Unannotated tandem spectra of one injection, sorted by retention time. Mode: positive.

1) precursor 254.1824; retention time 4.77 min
{"112.0944","58"; "122.1057","115"; "125.0685","93"; "131.0652","48"; "158.9630","55"; "165.9947","47"; "166.1479","94"; "167.1314","463"; "168.1338","112"; "172.9615","53"; "176.9760","75"; "194.1478","338"; "195.1010","46"; "195.1325","1000"; "196.1352","125"; "220.1283","56"; "220.9329","62"; "236.9555","75"; "237.1564","66"; "238.9459","58"}

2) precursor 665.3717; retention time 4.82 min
{"113.0809","71"; "131.0927","149"; "147.0859","116"; "185.1066","128"; "192.1153","72"; "196.1186","57"; "256.0325","54"; "271.1704","70"; "287.1555","68"; "289.1832","106"; "290.1572","99"; "315.1507","109"; "333.1718","117"; "359.1899","82"; "376.2133","54"; "377.2025","60"; "463.2484","163"; "507.2697","71"; "535.2806","96"; "622.1042","86"; "637.3701","75"; "665.3704","1000"}

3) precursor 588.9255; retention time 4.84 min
{"98.9923","464"; "117.0024","78"; "136.9305","55"; "196.9803","1000"; "198.0482","34"; "198.0672","50"; "206.9400","45"; "260.9236","40"; "267.9090","42"; "269.9674","33"; "284.0214","37"; "456.0471","33"; "476.0383","42"; "558.0677","177"}

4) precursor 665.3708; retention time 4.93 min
{"113.0810","56"; "131.0928","89"; "147.0902","88"; "157.0701","52"; "175.0872","55"; "185.1104","104"; "246.1272","128"; "262.1571","39"; "271.1666","37"; "272.1452","47"; "287.1601","38"; "289.1751","75"; "290.1645","141"; "315.1559","202"; "316.1683","37"; "333.1683","206"; "376.2231","42"; "377.2052","53"; "463.2582","171"; "535.2842","162"; "647.3568","62"; "665.3684","1000"}

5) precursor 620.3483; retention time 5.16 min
{"269.9600","38"; "287.9718","35"; "289.9689","60"; "290.9526","44"; "291.9619","39"; "331.9833","93"; "333.9786","41"; "351.9919","77"; "353.9868","47"; "373.9989","37"; "394.0047","177"; "396.0001","37"; "414.0136","134"; "416.0104","126"; "456.0273","184"; "458.0270","50"; "476.0343","209"; "478.0314","366"; "479.0323","36"; "540.0536","1000"; "541.0599","84"; "558.0656","315"}

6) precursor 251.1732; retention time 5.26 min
{"110.0814","1000"; "111.0854","187"; "122.0573","89"; "122.0840","108"; "123.0656","138"; "138.0795","78"; "146.0243","96"; "147.0942","117"; "160.0596","75"; "166.0796","135"; "178.1512","524"; "179.1590","143"; "180.1564","105"; "190.9687","72"; "206.1507","128"; "223.1735","128"; "224.1837","119"; "233.1590","179"; "234.1379","89"; "234.9966","137"; "249.1515","75"; "251.1764","420"}

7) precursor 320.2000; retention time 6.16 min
{"98.0405","56"; "106.0709","65"; "113.0383","55"; "114.0613","51"; "130.0657","53"; "136.0862","215"; "155.0924","62"; "187.1102","56"; "190.9762","58"; "216.1203","55"; "217.1280","53"; "233.1495","332"; "244.1061","66"; "260.1647","55"; "261.1051","90"; "261.1460","1000"; "262.1429","78"; "265.0626","51"; "275.1675","53"; "285.1531","56"; "303.1773","68"; "320.1952","51"}

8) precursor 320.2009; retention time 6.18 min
{"98.0682","71"; "113.0429","61"; "115.0982","50"; "134.0771","49"; "135.1268","52"; "136.0876","199"; "154.0827","74"; "155.0996","70"; "171.0203","55"; "188.1030","43"; "188.1268","54"; "191.0325","47"; "200.1216","53"; "216.1203","119"; "233.1486","488"; "234.1547","74"; "256.0832","52"; "261.1466","1000"; "262.1503","232"; "278.1783","50"; "303.1773","74"; "320.2027","409"}

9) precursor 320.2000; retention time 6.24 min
{"98.0693","72"; "100.0964","45"; "107.0588","101"; "127.0995","40"; "134.0699","42"; "136.0877","78"; "137.0901","32"; "148.0997","30"; "155.0927","149"; "163.0992","33"; "188.1261","64"; "216.1240","47"; "217.1329","33"; "233.1489","379"; "234.1494","68"; "244.0075","27"; "260.1669","50"; "261.1469","1000"; "262.1500","177"; "275.1786","32"; "303.1677","107"; "320.1992","268"}

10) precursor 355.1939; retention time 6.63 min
{"110.0690","76"; "115.0999","67"; "128.0814","57"; "145.0578","77"; "146.9860","69"; "154.9578","81"; "155.0943","762"; "156.0787","72"; "156.0990","218"; "157.1020","138"; "179.9935","82"; "181.1157","93"; "183.0896","65"; "190.9768","146"; "201.1048","1000"; "202.1140","71"; "203.0272","73"; "209.1474","58"; "229.0707","56"; "237.9883","77"; "241.1577","86"; "247.0862","133"}

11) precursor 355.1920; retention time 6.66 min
{"99.1025","55"; "115.0966","52"; "127.0914","55"; "154.9596","78"; "155.0969","1000"; "156.0933","163"; "158.1202","58"; "180.0923","55"; "183.0931","72"; "186.0176","58"; "201.1060","455"; "202.1036","112"; "211.0545","61"; "233.1292","61"; "253.1117","85"; "284.2089","51"; "291.0469","50"; "296.1880","56"; "327.0529","74"; "327.1972","65"; "334.9623","48"; "338.2802","58"}

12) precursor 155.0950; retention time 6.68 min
{"97.0856","36"; "98.0674","30"; "99.0638","36"; "99.1016","117"; "101.0403","22"; "107.9617","20"; "112.0852","46"; "113.0798","16"; "115.0957","42"; "122.0328","18"; "125.0433","20"; "127.0612","21"; "127.0971","370"; "128.0993","70"; "129.0959","21"; "137.0868","27"; "153.0768","87"; "153.1220","18"; "155.0953","1000"}

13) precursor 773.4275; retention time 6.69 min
{"111.0484","49"; "129.0744","68"; "155.0917","75"; "214.1293","103"; "230.1156","67"; "232.1376","1000"; "233.1453","57"; "248.1373","167"; "254.0262","67"; "266.1491","79"; "367.1389","56"; "378.2011","76"; "396.8182","53"; "437.1637","51"; "452.1426","57"; "457.0065","47"; "462.1187","51"; "469.1582","55"; "497.2707","95"; "542.4973","48"; "588.1453","53"; "622.0865","49"}

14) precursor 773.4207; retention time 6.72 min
{"104.0838","67"; "111.0539","114"; "129.0652","132"; "155.0952","132"; "162.0838","71"; "205.0773","63"; "215.1333","70"; "230.1358","63"; "232.1390","1000"; "233.1378","205"; "248.1339","323"; "266.1538","169"; "274.1518","60"; "378.2078","180"; "394.2048","56"; "395.2197","57"; "397.0684","63"; "412.2267","75"; "497.2945","56"; "499.2791","61"; "510.0424","59"; "636.9108","59"}

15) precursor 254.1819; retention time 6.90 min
{"98.0409","52"; "98.0745","69"; "99.0062","71"; "112.0994","49"; "120.0832","64"; "120.9699","57"; "123.0510","48"; "125.0825","61"; "155.0913","114"; "167.1314","282"; "195.1290","1000"; "196.1340","199"}

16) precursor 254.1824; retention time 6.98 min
{"97.0864","34"; "98.0681","52"; "122.1058","20"; "125.0812","103"; "127.1054","21"; "167.1327","250"; "168.1311","32"; "185.1175","24"; "194.1446","88"; "194.9396","24"; "195.1300","1000"; "196.1335","102"; "197.1351","31"; "254.1830","255"}

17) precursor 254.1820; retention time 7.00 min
{"98.0675","43"; "122.1024","23"; "125.0808","79"; "154.0900","29"; "167.1316","176"; "168.1335","31"; "194.1458","59"; "195.1293","1000"; "196.1327","124"; "254.1822","109"}

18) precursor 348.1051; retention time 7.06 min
{"97.0357","115"; "136.0432","54"; "136.0719","1000"; "137.0774","140"; "155.0929","43"; "179.0870","41"; "181.0824","46"; "182.0632","51"; "206.9402","51"; "249.0952","40"}

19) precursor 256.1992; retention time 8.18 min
{"98.0696","169"; "123.0916","46"; "124.1236","145"; "127.0977","95"; "135.1264","59"; "136.1138","46"; "141.1493","58"; "143.9955","59"; "148.0396","61"; "149.1466","62"; "151.1031","49"; "152.1153","150"; "161.1073","83"; "169.1479","511"; "170.1490","106"; "195.1281","88"; "197.1460","1000"; "198.1511","97"; "199.1522","76"; "202.0857","46"; "239.1688","69"; "254.0906","48"}

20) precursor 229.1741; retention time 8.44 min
{"116.0800","231"; "117.0673","46"; "125.0828","314"; "130.0774","54"; "135.1234","39"; "137.1199","979"; "138.1219","139"; "147.0631","44"; "148.1037","58"; "149.0853","47"; "150.0875","68"; "163.0990","52"; "164.0847","40"; "181.1131","955"; "182.1137","306"; "183.1296","1000"; "184.1295","195"; "185.0955","57"; "194.9592","73"; "209.1111","228"; "210.1083","76"; "212.1349","43"}

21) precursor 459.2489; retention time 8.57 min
{"114.0641","238"; "116.0795","337"; "126.1031","615"; "128.0823","133"; "131.0920","580"; "136.0915","127"; "152.0715","104"; "173.1067","1000"; "173.1450","126"; "183.1280","288"; "191.1195","500"; "201.1392","195"; "211.1271","296"; "213.1421","113"; "227.1198","224"; "229.1415","198"; "231.1502","153"; "233.1346","581"; "255.1182","111"; "255.1557","104"; "357.2155","274"; "403.2243","401"}

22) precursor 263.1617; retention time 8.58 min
{"103.0610","218"; "116.0818","341"; "120.0905","1000"; "121.0943","143"; "130.0740","70"; "145.0713","46"; "153.1206","52"; "157.0867","64"; "158.0748","49"; "163.1009","44"; "168.0111","56"; "187.0915","54"; "202.1146","48"; "207.0373","50"; "215.1539","126"; "217.1194","45"; "217.1611","49"; "219.0522","71"; "219.1387","65"; "228.1618","46"; "261.1453","58"; "263.1627","180"}

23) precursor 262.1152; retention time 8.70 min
{"98.0677","126"; "101.0784","132"; "113.0436","97"; "113.1182","96"; "116.0816","139"; "124.0881","162"; "138.0654","427"; "141.1133","218"; "144.0805","163"; "151.0760","122"; "152.0844","84"; "152.1169","136"; "167.0888","92"; "169.1470","415"; "175.0995","184"; "175.1335","85"; "180.0788","93"; "197.1455","1000"; "198.1498","170"; "203.1006","186"; "214.1365","165"; "215.1452","84"}

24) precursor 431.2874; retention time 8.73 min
{"136.0885","38"; "137.0821","145"; "141.1125","79"; "144.0895","42"; "182.1423","130"; "183.1289","39"; "201.1408","1000"; "203.1526","50"; "207.1256","85"; "227.1611","49"; "229.1414","97"; "229.1776","37"; "233.1450","69"; "254.1239","38"; "261.1463","573"; "262.1483","104"; "266.2462","43"; "272.1905","41"; "294.2420","40"; "327.2001","46"; "371.2223","89"; "387.2236","71"}

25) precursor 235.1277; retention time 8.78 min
{"95.0790","46"; "96.0614","55"; "103.0614","96"; "113.0406","68"; "114.0498","190"; "118.0839","46"; "120.0897","1000"; "121.0917","212"; "132.0570","55"; "138.0653","47"; "144.0973","158"; "146.0766","57"; "147.0853","54"; "149.0911","54"; "152.0795","76"; "155.0625","49"; "160.0886","49"; "162.0344","46"; "162.1053","166"; "190.0863","54"; "197.1451","74"; "218.0982","47"}

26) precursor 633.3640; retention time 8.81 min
{"114.0699","61"; "133.0731","92"; "140.0825","64"; "159.1067","74"; "171.0641","61"; "177.1041","107"; "201.1411","1000"; "202.1445","162"; "211.1228","76"; "229.1382","585"; "231.1345","117"; "260.1530","105"; "308.1492","75"; "315.2119","61"; "316.1763","69"; "320.1899","232"; "321.1979","66"; "344.1742","584"; "370.2103","61"; "394.1886","69"; "457.2700","63"; "458.2554","75"}

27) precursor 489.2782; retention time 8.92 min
{"116.0793","65"; "120.0908","257"; "170.0782","59"; "183.1270","125"; "187.1353","103"; "201.1414","52"; "215.1407","311"; "216.1465","63"; "227.1209","98"; "227.1558","157"; "228.1274","63"; "228.1561","70"; "229.0732","78"; "229.1365","54"; "233.1430","128"; "243.1371","56"; "258.1743","73"; "261.1464","1000"; "262.1480","238"; "263.1534","68"; "265.1451","58"; "303.1129","58"}

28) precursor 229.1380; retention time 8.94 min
{"113.0452","519"; "113.1170","576"; "114.0618","236"; "114.1003","226"; "116.0814","227"; "117.0823","130"; "118.0978","144"; "125.0861","165"; "125.1182","182"; "138.1041","224"; "139.1038","154"; "141.1143","1000"; "142.1184","141"; "143.0856","125"; "155.1294","175"; "166.1010","151"; "183.1266","143"; "199.1016","352"; "199.1630","128"; "204.0338","171"; "211.1243","205"; "227.1565","427"}

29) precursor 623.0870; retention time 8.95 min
{"269.9587","54"; "274.9592","39"; "289.9695","61"; "290.9549","38"; "331.9838","92"; "333.9773","37"; "349.9951","34"; "351.9923","76"; "353.9872","36"; "394.0082","174"; "414.0141","109"; "416.0091","140"; "456.0262","158"; "458.0233","45"; "476.0351","194"; "478.0318","287"; "479.0318","37"; "540.0535","831"; "541.0563","103"; "558.0663","244"; "559.0705","42"; "623.0872","1000"}

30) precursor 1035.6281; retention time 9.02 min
{"229.1379","180"; "242.1698","176"; "300.1820","135"; "313.2135","235"; "342.2340","416"; "343.2347","125"; "384.2618","127"; "413.2779","1000"; "414.2758","302"; "492.2427","136"; "510.2632","367"; "513.3077","131"; "526.3648","519"; "527.3715","152"; "623.3685","157"; "654.4354","478"; "655.4373","127"; "725.4832","548"; "726.4803","230"; "854.5390","327"; "855.5442","204"; "1035.6174","364"}

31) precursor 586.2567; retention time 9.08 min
{"136.0852","132"; "165.0665","69"; "182.0963","249"; "183.0980","27"; "211.1265","28"; "247.1297","257"; "248.1336","57"; "275.1264","28"; "293.1380","286"; "294.1435","33"; "313.1562","28"; "339.1564","74"; "365.1386","30"; "367.1546","63"; "383.1455","68"; "392.1493","34"; "393.1373","33"; "435.1487","40"; "452.1884","27"; "543.2385","39"; "569.2401","29"; "586.2550","1000"}

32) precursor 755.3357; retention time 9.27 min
{"190.0813","47"; "199.1150","46"; "201.1329","227"; "202.1389","64"; "231.1127","195"; "232.1130","26"; "420.1861","1000"; "421.1902","254"; "422.2001","21"; "431.2392","130"; "432.2495","38"; "566.3171","25"; "620.3105","278"; "621.3220","80"; "622.3124","23"}

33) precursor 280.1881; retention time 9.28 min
{"103.0700","29"; "109.0981","28"; "123.1132","93"; "128.0778","37"; "134.1188","54"; "139.1086","38"; "147.1151","138"; "148.1183","28"; "149.1311","108"; "161.1356","33"; "175.1508","1000"; "176.1546","134"; "177.1687","68"; "179.1115","32"; "192.1805","261"; "192.2064","29"; "193.1648","219"; "194.1685","43"; "203.1501","34"; "214.1598","81"; "234.1960","75"; "238.1924","203"}

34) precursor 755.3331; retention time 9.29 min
{"190.0789","110"; "200.1236","25"; "201.1323","269"; "202.1427","23"; "231.1107","278"; "312.1992","26"; "330.2556","25"; "388.1548","38"; "420.1884","1000"; "421.1876","245"; "422.1895","47"; "429.2253","49"; "430.2314","25"; "431.2391","121"; "432.2437","59"; "434.2065","23"; "566.3151","28"; "620.3120","361"; "621.3162","120"; "622.1384","24"; "622.3144","26"; "737.4479","25"}

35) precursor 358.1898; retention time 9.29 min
{"104.0875","88"; "113.1246","182"; "123.1069","96"; "126.1100","111"; "130.0884","184"; "132.1271","131"; "141.1243","771"; "142.1276","120"; "154.1158","102"; "169.1213","580"; "169.1629","91"; "170.1286","198"; "183.1427","308"; "197.1518","184"; "211.1413","1000"; "212.1430","117"; "228.2561","92"; "232.2099","97"; "237.1544","90"; "303.1697","190"; "334.3008","89"; "356.3025","89"}

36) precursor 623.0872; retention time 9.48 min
{"269.9788","50"; "287.9950","51"; "289.9890","80"; "290.9735","71"; "311.9989","49"; "330.0063","52"; "332.0054","115"; "334.0038","52"; "352.0144","94"; "394.0328","225"; "414.0438","155"; "416.0397","143"; "456.0606","216"; "458.0543","72"; "476.0722","206"; "478.0637","418"; "479.0577","46"; "540.0926","1000"; "541.0936","138"; "558.1074","411"}

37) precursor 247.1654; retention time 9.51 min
{"100.0912","43"; "103.0432","39"; "103.0696","145"; "105.0855","91"; "113.0512","130"; "114.0767","46"; "117.0887","79"; "120.0996","946"; "121.1041","76"; "122.1071","71"; "124.0933","41"; "129.0906","65"; "130.0853","47"; "131.0999","33"; "157.1266","50"; "163.0533","34"; "174.1561","1000"; "175.1564","137"; "184.1095","39"; "202.1541","77"; "204.1201","44"; "219.1850","77"}

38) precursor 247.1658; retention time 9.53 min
{"98.0777","93"; "100.1036","60"; "103.0714","84"; "113.0534","177"; "114.0503","46"; "117.0886","160"; "118.0810","101"; "120.0276","47"; "120.1005","1000"; "121.1042","82"; "129.0926","46"; "142.0945","82"; "148.1015","54"; "149.1299","46"; "154.0927","62"; "163.1129","52"; "171.0328","45"; "174.1237","49"; "174.1545","730"; "175.1675","121"; "202.1624","60"; "203.1564","75"}

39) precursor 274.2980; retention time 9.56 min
{"97.0414","35"; "102.1148","84"; "103.0745","28"; "106.1027","232"; "110.0372","29"; "111.0481","32"; "111.0625","29"; "117.0863","29"; "126.0777","33"; "147.0209","29"; "153.1342","34"; "160.0979","41"; "161.1164","44"; "173.0943","32"; "181.1228","46"; "196.1314","31"; "211.1644","29"; "213.2719","32"; "230.2837","86"; "232.2923","29"; "256.3047","1000"; "257.3023","105"}

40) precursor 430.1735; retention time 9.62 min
{"251.0961","53"; "253.1127","29"; "296.1252","1000"; "297.1290","166"; "298.1197","20"; "412.1890","97"; "413.1917","38"}

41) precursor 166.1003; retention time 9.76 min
{"103.0708","603"; "104.0741","55"; "107.0690","26"; "118.0857","26"; "119.0940","71"; "120.0622","23"; "120.0991","1000"; "120.9922","34"; "121.1052","150"; "122.0764","29"; "124.1083","50"; "132.1022","32"; "137.1008","31"; "139.1467","25"; "151.0452","71"}

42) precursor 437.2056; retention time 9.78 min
{"98.0746","42"; "131.0700","38"; "135.1090","70"; "156.0956","93"; "158.0718","38"; "163.1351","43"; "176.1294","42"; "195.0674","46"; "203.1110","83"; "207.0839","41"; "209.1602","54"; "212.0781","44"; "222.1103","40"; "229.0971","98"; "230.1138","1000"; "231.1180","192"; "244.1568","60"; "245.1325","99"; "246.1371","118"; "249.1438","59"; "323.2164","39"; "392.2151","50"}

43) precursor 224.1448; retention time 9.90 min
{"107.0223","493"; "119.0977","324"; "133.0323","557"; "135.0819","388"; "137.1285","329"; "148.0726","475"; "150.0830","365"; "153.0381","352"; "164.1281","498"; "169.0665","393"; "176.1684","347"; "178.1070","479"; "181.1619","320"; "191.0332","388"; "201.9540","438"; "206.1471","343"; "207.0680","1000"; "208.0683","571"; "209.0538","858"; "210.0438","648"; "219.0215","493"}

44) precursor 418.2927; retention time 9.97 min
{"114.1134","24"; "118.0821","23"; "127.0640","25"; "129.1122","24"; "130.1065","26"; "137.0468","214"; "138.0497","41"; "140.0874","29"; "143.1430","24"; "147.1382","85"; "163.1243","25"; "220.1315","98"; "261.1668","25"; "265.1556","25"; "283.1760","236"; "300.2438","155"; "301.2268","96"; "318.2620","43"; "319.2394","1000"; "320.2433","142"; "400.3104","105"; "401.3235","27"}

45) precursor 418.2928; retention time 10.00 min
{"130.1048","54"; "137.0457","400"; "138.0487","22"; "140.0879","38"; "143.1046","26"; "147.1385","88"; "181.1189","22"; "220.1336","129"; "221.1319","27"; "259.0794","21"; "265.1585","21"; "283.1748","288"; "284.1878","39"; "300.2486","94"; "301.2372","63"; "318.2601","34"; "319.2389","1000"; "320.2411","95"; "372.3085","25"; "400.3109","58"}

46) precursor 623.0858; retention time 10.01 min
{"126.0098","49"; "247.9716","50"; "289.9903","100"; "290.9763","48"; "330.0096","44"; "332.0072","133"; "333.9987","47"; "352.0168","83"; "354.0150","62"; "372.0287","43"; "394.0351","204"; "396.0308","59"; "414.0436","139"; "416.0377","100"; "456.0579","207"; "458.0599","62"; "476.0702","186"; "478.0658","391"; "479.0662","49"; "540.0930","1000"; "541.0974","117"; "558.1064","334"}

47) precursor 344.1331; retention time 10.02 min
{"133.0745","76"; "159.0797","136"; "160.0636","70"; "183.0861","174"; "225.0992","68"; "245.1500","68"; "271.1300","172"; "272.1359","171"; "273.1454","349"; "274.1251","67"; "274.1501","97"; "288.1606","95"; "289.1604","82"; "298.1455","264"; "299.1315","352"; "300.1368","172"; "301.1456","1000"; "302.1471","153"; "315.1546","190"; "316.1567","580"; "317.1596","107"; "326.1411","214"}

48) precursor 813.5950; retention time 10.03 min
{"124.9593","60"; "152.8887","60"; "216.1331","60"; "243.2294","61"; "268.1770","62"; "327.0667","76"; "333.1892","107"; "344.1648","94"; "355.2202","66"; "394.1912","60"; "417.1992","83"; "417.2927","100"; "418.3255","1000"; "419.3151","167"; "420.3254","71"; "441.2026","123"; "441.3155","65"; "445.2119","77"; "508.2124","77"; "560.2486","71"; "632.2667","67"; "783.0528","61"}

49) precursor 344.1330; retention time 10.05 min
{"99.0588","118"; "130.0845","151"; "141.1282","219"; "183.0856","207"; "184.0835","125"; "186.1228","119"; "211.1389","136"; "256.1375","153"; "269.2132","130"; "270.1464","211"; "273.1468","231"; "288.1591","150"; "298.1391","323"; "299.1367","349"; "301.1442","1000"; "302.1435","141"; "314.1494","187"; "316.1572","716"; "317.1589","116"; "326.1440","280"; "328.1094","123"; "342.1699","121"}

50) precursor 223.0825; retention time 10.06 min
{"105.0943","248"; "120.0665","222"; "121.1153","517"; "126.0793","265"; "132.0763","301"; "134.1212","407"; "136.0723","285"; "136.1024","242"; "150.1540","275"; "157.0607","238"; "163.0350","324"; "163.1468","255"; "165.0443","341"; "176.0949","235"; "177.0840","225"; "178.1547","364"; "191.0303","580"; "192.0381","338"; "207.0688","1000"; "208.1241","281"; "209.0640","364"; "221.1837","328"}

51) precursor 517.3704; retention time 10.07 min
{"108.0739","62"; "125.0217","64"; "132.1222","73"; "135.1042","63"; "140.0872","121"; "215.1368","90"; "238.1446","90"; "241.1962","73"; "257.1468","62"; "267.1158","79"; "276.1174","62"; "290.1577","67"; "300.2413","422"; "314.1978","69"; "319.2387","112"; "366.1906","74"; "372.3199","82"; "400.3212","149"; "401.3120","77"; "418.3240","1000"; "419.3198","238"; "457.2757","82"}

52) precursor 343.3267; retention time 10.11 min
{"95.1004","60"; "96.1045","82"; "99.0976","62"; "130.0714","58"; "141.1246","211"; "144.0854","61"; "149.1136","79"; "160.0715","62"; "176.1326","67"; "183.2033","175"; "186.0990","83"; "197.1388","58"; "211.1419","304"; "226.1644","58"; "240.2706","1000"; "241.2778","93"; "285.0038","58"; "295.2475","72"; "298.1274","58"; "300.1533","75"; "316.1531","71"; "327.1563","59"}

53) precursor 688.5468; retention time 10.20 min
{"95.0946","133"; "97.1184","84"; "109.1216","79"; "117.1098","81"; "136.0808","81"; "153.1495","79"; "163.1807","80"; "235.1478","79"; "237.1569","80"; "237.2646","78"; "280.3149","76"; "311.3122","142"; "353.2890","238"; "381.2659","101"; "396.1466","73"; "418.3175","75"; "441.2703","76"; "487.2562","74"; "547.5607","1000"; "548.5726","251"; "549.5820","743"; "550.5800","204"}

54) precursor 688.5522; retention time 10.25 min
{"95.0977","80"; "109.1197","87"; "121.1221","65"; "135.1393","81"; "152.0795","76"; "164.9474","50"; "177.0840","47"; "210.0794","50"; "211.0954","51"; "219.2494","72"; "237.2537","66"; "280.3096","108"; "281.3204","81"; "313.3410","74"; "319.2371","91"; "333.1518","49"; "344.2082","55"; "547.5604","698"; "548.5651","178"; "549.5756","1000"; "550.5748","196"; "551.5831","55"}

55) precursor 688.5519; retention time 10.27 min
{"95.0983","59"; "114.0702","60"; "121.1199","71"; "122.0330","65"; "142.9667","61"; "149.1566","75"; "193.0142","62"; "237.2617","160"; "280.3070","122"; "282.3232","60"; "310.1820","79"; "311.3034","92"; "344.0413","71"; "369.3017","65"; "387.3104","61"; "410.2416","69"; "421.1654","65"; "547.5601","1000"; "548.5621","276"; "549.5750","813"; "550.5752","282"; "551.5856","71"}

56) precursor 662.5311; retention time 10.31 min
{"109.1221","117"; "123.1374","117"; "142.0512","90"; "142.0685","91"; "164.9529","97"; "200.1342","76"; "207.1308","91"; "218.1557","154"; "284.9095","82"; "286.2931","90"; "317.2013","90"; "318.1213","92"; "318.1943","95"; "330.1918","89"; "331.2152","85"; "333.1664","101"; "333.2475","87"; "411.2264","86"; "521.5391","1000"; "522.5416","203"; "523.5444","115"; "534.2490","76"}

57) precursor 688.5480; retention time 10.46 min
{"121.1202","85"; "123.1378","49"; "135.1374","47"; "149.1515","32"; "173.1270","52"; "219.2485","87"; "222.0998","35"; "237.2614","166"; "239.2774","105"; "280.3075","133"; "281.3107","37"; "282.3251","53"; "293.2877","51"; "302.1366","32"; "311.3099","52"; "328.2415","34"; "547.5059","32"; "547.5610","1000"; "548.5721","296"; "549.5797","672"; "550.5775","182"; "551.5808","79"}

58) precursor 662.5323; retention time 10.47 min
{"95.1008","69"; "121.1200","73"; "135.0998","228"; "142.0700","77"; "149.1563","69"; "173.1115","65"; "193.1069","73"; "209.1500","96"; "211.2413","112"; "237.2622","94"; "280.3075","105"; "285.2831","76"; "321.3138","75"; "324.1016","67"; "349.2241","66"; "353.2888","208"; "371.2650","66"; "405.0082","66"; "406.2501","71"; "521.5388","1000"; "522.5465","384"; "523.5433","68"}

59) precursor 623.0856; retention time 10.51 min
{"126.0109","65"; "289.9885","159"; "330.0081","64"; "332.0046","135"; "334.0042","62"; "352.0158","114"; "353.0016","57"; "354.0143","57"; "392.0391","58"; "394.0346","282"; "412.0451","63"; "414.0441","160"; "416.0383","154"; "456.0588","210"; "458.0618","55"; "476.0688","257"; "478.0672","412"; "540.0907","1000"; "541.0916","150"; "558.1069","328"; "559.1087","52"; "621.5262","96"}

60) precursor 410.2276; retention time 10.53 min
{"101.0818","67"; "102.0717","424"; "118.1035","66"; "120.0994","1000"; "121.1177","58"; "149.0809","73"; "154.1436","75"; "166.1104","152"; "173.1542","218"; "181.1209","104"; "182.1260","59"; "182.1567","57"; "199.1394","520"; "200.1395","68"; "201.1551","131"; "219.1677","737"; "220.0476","57"; "220.1693","179"; "229.1339","89"; "245.1485","161"; "247.1506","214"; "346.2334","54"}

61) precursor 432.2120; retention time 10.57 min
{"118.1013","41"; "137.0921","132"; "140.0889","42"; "142.0708","185"; "168.0548","303"; "188.0965","530"; "189.1005","56"; "214.1579","43"; "241.1520","136"; "242.1578","50"; "249.1219","53"; "249.1980","41"; "267.1023","45"; "267.1385","1000"; "268.1425","200"; "269.1495","43"; "277.2898","44"; "281.1530","49"; "333.1586","273"; "387.2603","92"; "389.2493","63"; "390.2271","43"}

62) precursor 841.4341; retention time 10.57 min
{"188.0971","83"; "241.1513","52"; "267.1393","250"; "268.1348","24"; "269.1381","22"; "432.2435","1000"; "433.2473","252"; "434.2487","45"}

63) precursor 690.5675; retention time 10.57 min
{"109.1202","45"; "111.1355","53"; "121.1209","104"; "127.1316","38"; "135.1389","104"; "137.1493","86"; "153.1510","40"; "219.2456","97"; "221.2627","39"; "237.2615","197"; "267.1323","58"; "280.3095","87"; "281.3115","43"; "311.3087","128"; "329.2420","38"; "432.2377","124"; "433.2467","49"; "547.5612","1000"; "548.5630","402"; "549.5760","952"; "550.5824","329"; "551.5905","65"}

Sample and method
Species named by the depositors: Colostethus panamansis
Instrument: maXis
Medium: R2A broth
Extract: ethyl acetate
Setting: dorsal skin
Title: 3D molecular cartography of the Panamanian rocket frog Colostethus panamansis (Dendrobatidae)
